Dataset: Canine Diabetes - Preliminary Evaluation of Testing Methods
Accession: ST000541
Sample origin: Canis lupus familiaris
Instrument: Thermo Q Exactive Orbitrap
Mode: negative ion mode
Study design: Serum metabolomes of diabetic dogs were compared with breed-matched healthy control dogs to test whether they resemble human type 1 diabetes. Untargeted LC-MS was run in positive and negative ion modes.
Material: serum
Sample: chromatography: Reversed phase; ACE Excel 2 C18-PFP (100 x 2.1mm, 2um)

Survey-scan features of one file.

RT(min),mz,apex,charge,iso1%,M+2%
0.68,580.6488,1.4e6,1,11,57
0.68,520.6932,1.1e6,-,-,-
0.68,406.7728,1.0e6,-,-,-
0.68,460.7380,9.4e5,-,-,-
0.68,278.8296,1.5e7,1,1,48
0.68,218.8740,8.3e6,-,-,-
0.68,394.7469,1.8e6,-,-,-
0.68,578.6520,1.2e6,1,15,-
0.68,522.6902,1.1e6,1,12,48
0.68,96.9218,5.9e6,-,-,-
0.68,336.7884,4.5e6,-,-,-
0.68,396.7439,1.5e6,-,-,-
0.68,456.7000,1.0e6,-,-,-
0.69,268.8008,1.7e7,-,-,-
0.69,276.8325,1.2e7,1,1,-
0.69,270.7979,1.1e7,-,-,-
0.69,266.8038,1.1e7,-,-,-
0.69,210.8424,8.6e6,-,-,-
0.69,208.8454,6.5e6,-,-,-
0.69,272.7951,3.4e6,-,-,-
0.69,338.7852,3.1e6,-,-,-
0.69,334.7913,2.9e6,-,-,-
0.69,452.7059,2.0e6,-,-,-
0.69,454.7030,2.0e6,-,-,-
0.69,282.8236,1.6e6,-,-,-
0.69,570.6200,1.6e6,1,11,71
0.69,512.6613,1.2e6,1,11,57
0.69,568.6230,1.2e6,-,-,-
0.69,510.6644,1.1e6,1,17,-
0.69,392.7501,8.8e5,-,-,-
0.69,92.9277,5.4e7,-,-,-
0.69,94.9247,3.6e7,-,-,-
0.69,220.8710,8.3e6,-,-,-
0.69,212.8395,4.2e6,-,-,-
0.69,286.7722,1.2e6,-,-,-
0.69,282.7778,1.0e6,-,-,-
0.69,340.7823,1.0e6,-,-,-
0.69,214.8365,9.2e5,-,-,-
0.69,450.7088,8.0e5,-,-,-
0.69,284.7750,1.6e6,-,-,-
0.69,294.8035,1.4e6,-,-,-
0.69,292.8065,1.0e6,-,-,-
0.69,402.7789,9.8e5,-,-,-
0.69,296.8007,7.2e5,-,-,-
0.70,160.9154,5.0e6,-,-,-
0.70,162.9125,3.3e6,-,-,-
0.70,110.8989,1.1e6,-,-,-
0.70,222.0495,8.2e5,-,-,-
0.71,179.0561,8.0e7,1,7,1
0.71,225.0614,4.1e7,1,8,2
0.71,89.0240,1.7e7,1,3,-
0.71,161.0456,1.3e7,1,7,-
0.71,113.0243,1.0e7,1,5,-
0.71,119.0350,9.7e6,-,-,-
0.71,143.0350,8.3e6,1,6,-
0.71,101.0242,7.6e6,1,5,-
0.71,71.0132,3.7e6,-,-,-
0.71,131.0350,3.4e6,-,-,-
0.71,149.0455,2.0e6,-,-,-
0.71,168.0777,2.0e6,-,-,-
0.71,207.0509,1.1e6,-,-,-
0.71,154.0622,1.5e7,1,7,-
0.71,118.0510,1.1e7,-,-,-
0.71,104.0351,1.3e6,-,-,-
0.71,212.0208,1.0e6,-,-,-
0.71,284.0985,7.5e5,-,-,-
0.71,152.8836,1.4e7,-,-,-
0.71,150.8866,1.3e7,-,-,-
0.71,80.9162,5.9e6,-,-,-
0.71,154.8808,4.4e6,-,-,-
0.71,138.8753,2.8e6,-,-,-
0.71,384.7182,2.5e6,-,-,-
0.71,386.7153,2.5e6,-,-,-
0.71,502.6323,2.1e6,1,7,78
0.71,560.5908,2.0e6,-,-,-
0.71,444.6737,1.9e6,-,-,-
0.71,136.8775,1.8e6,-,-,-
0.71,442.6767,1.5e6,-,-,-
0.71,562.5878,1.4e6,-,-,-
0.71,500.6353,1.3e6,-,-,-
0.71,446.6705,1.2e6,-,-,-
0.71,558.5938,1.2e6,-,-,-
0.71,388.7124,1.2e6,-,-,-
0.71,382.7210,8.8e5,-,-,-
0.71,794.4220,8.5e5,-,-,-
0.71,796.4201,8.4e5,-,-,-
0.71,620.5459,8.3e5,-,-,-
0.71,131.0461,8.1e5,-,-,-
0.71,678.5060,7.4e5,-,-,-
0.71,140.8726,7.4e5,-,-,-
0.71,564.5837,7.0e5,-,-,-
0.72,78.9183,5.7e6,-,-,-
0.72,326.7593,4.9e6,-,-,-
0.72,328.7566,3.9e6,-,-,-
0.72,324.7620,2.6e6,-,-,-
0.72,330.7531,1.4e6,-,-,-
0.72,215.3582,9.6e5,-,-,-
0.72,173.0095,1.5e6,-,-,-
0.72,181.0381,9.0e5,-,-,-
0.72,436.8527,7.5e5,-,-,-
0.72,145.0619,2.2e7,1,6,-
0.72,124.0074,2.0e7,1,3,6
0.72,203.0208,3.3e6,-,-,-
0.72,281.0042,2.2e6,-,-,-
0.72,231.0265,1.6e6,-,-,-
0.72,357.1034,1.4e6,-,-,-
0.72,318.9370,1.3e6,-,-,-
0.72,297.8839,1.2e6,-,-,-
0.72,241.9213,1.2e6,-,-,-
0.72,205.0178,1.1e6,-,-,-
0.72,299.8797,1.1e6,-,-,-
0.72,209.0815,1.1e6,-,-,-
0.72,357.8384,8.9e5,-,-,-
0.72,157.0141,8.3e5,-,-,-
0.72,378.8928,8.1e5,-,-,-
0.72,166.8602,7.8e5,-,-,-
0.72,494.8108,7.4e5,-,-,-
0.72,217.3658,7.2e5,-,-,-
0.72,233.0240,7.1e5,-,-,-
0.72,181.9659,6.5e6,-,-,-
0.72,183.9631,2.5e6,-,-,-
0.72,325.1254,1.8e6,-,-,-
0.72,108.9018,1.7e6,-,-,-
0.72,262.9753,1.7e6,-,-,-
0.72,239.9246,1.6e6,-,-,-
0.72,173.1046,1.4e6,-,-,-
0.72,320.9337,1.2e6,-,-,-
0.72,304.0704,1.0e6,-,-,-
0.72,283.0008,7.2e5,-,-,-
0.73,177.0404,1.3e7,-,-,-
0.73,80.9162,7.2e6,-,-,-
0.73,175.0248,5.4e6,-,-,-
0.73,87.0082,2.5e6,-,-,-
0.73,161.0092,1.7e6,-,-,-
0.73,115.0036,1.6e6,-,-,-
0.73,189.0038,1.5e6,-,-,-
0.73,176.0330,1.5e6,-,-,-
0.73,229.0123,1.2e6,-,-,-
0.73,130.9986,1.1e6,-,-,-
0.73,99.0084,9.8e5,-,-,-
0.73,193.0352,1.1e7,1,6,-
0.73,215.3622,2.3e6,-,-,-
0.73,283.0577,1.8e6,-,-,-
0.73,195.0069,9.4e5,-,-,-
0.73,127.0036,7.3e5,-,-,-
0.73,215.0328,1.7e9,1,7,32
0.73,218.0326,3.8e7,1,20,1
0.73,213.0176,2.4e7,1,6,-
0.73,225.0991,8.8e6,1,12,-
0.73,178.0485,6.2e6,-,-,-
0.73,393.0806,3.0e6,1,14,35
0.73,117.0193,2.7e6,-,-,-
0.73,147.0298,1.5e6,-,-,-
0.73,216.9452,1.4e6,-,-,-
0.73,183.0071,1.4e6,-,-,-
0.73,71.0129,1.2e6,-,-,-
0.73,357.0600,9.4e5,-,-,-
0.73,217.1186,9.4e5,-,-,-
0.73,219.0143,9.2e5,-,-,-
0.73,355.0883,8.2e5,-,-,-
0.74,367.1049,2.5e7,1,13,3
0.74,197.0223,1.3e7,1,6,34
0.74,366.1086,6.6e6,-,-,-
0.74,241.0296,1.7e6,-,-,-
0.74,157.0086,1.0e6,-,-,-
0.74,100.0163,8.5e5,-,-,-
0.74,155.0116,3.3e6,-,-,-
0.74,214.6986,1.4e6,-,-,-
0.74,195.0509,7.3e6,1,10,-
0.74,215.3677,1.4e6,-,-,-
0.75,124.9914,1.8e7,1,3,5
0.75,80.9743,1.3e7,-,-,-
0.75,221.0300,7.9e6,-,-,-
0.75,159.0298,6.0e6,-,-,-
0.75,103.0034,2.4e6,-,-,-
0.75,239.0414,1.5e6,-,-,-
0.75,237.0250,1.4e6,-,-,-
0.75,207.0150,1.2e6,-,-,-
0.75,152.9957,8.8e5,-,-,-
0.75,199.0377,8.3e5,-,-,-
0.75,141.0194,7.0e5,-,-,-
0.75,223.0455,8.5e7,1,8,2
0.75,258.9820,5.4e7,1,7,99
0.75,78.9182,1.3e7,-,-,-
0.75,82.9714,5.8e6,-,-,-
0.75,165.0404,3.8e6,-,-,-
0.75,411.0950,2.9e6,1,15,-
0.75,209.0303,1.5e6,-,-,-
0.75,267.0353,1.1e6,-,-,-
0.75,205.0352,8.5e5,-,-,-
0.75,410.0990,8.2e5,-,-,-
0.75,256.9659,7.5e5,-,-,-
0.75,555.1551,7.5e5,-,-,-
0.75,449.0293,7.4e5,-,-,-
0.75,547.1693,7.3e5,-,-,-
0.76,80.9162,1.5e7,-,-,-
0.76,163.0182,1.0e6,-,-,-
0.76,195.9926,7.5e5,-,-,-
0.76,294.0694,8.7e5,-,-,-
0.76,91.0032,1.3e6,-,-,-
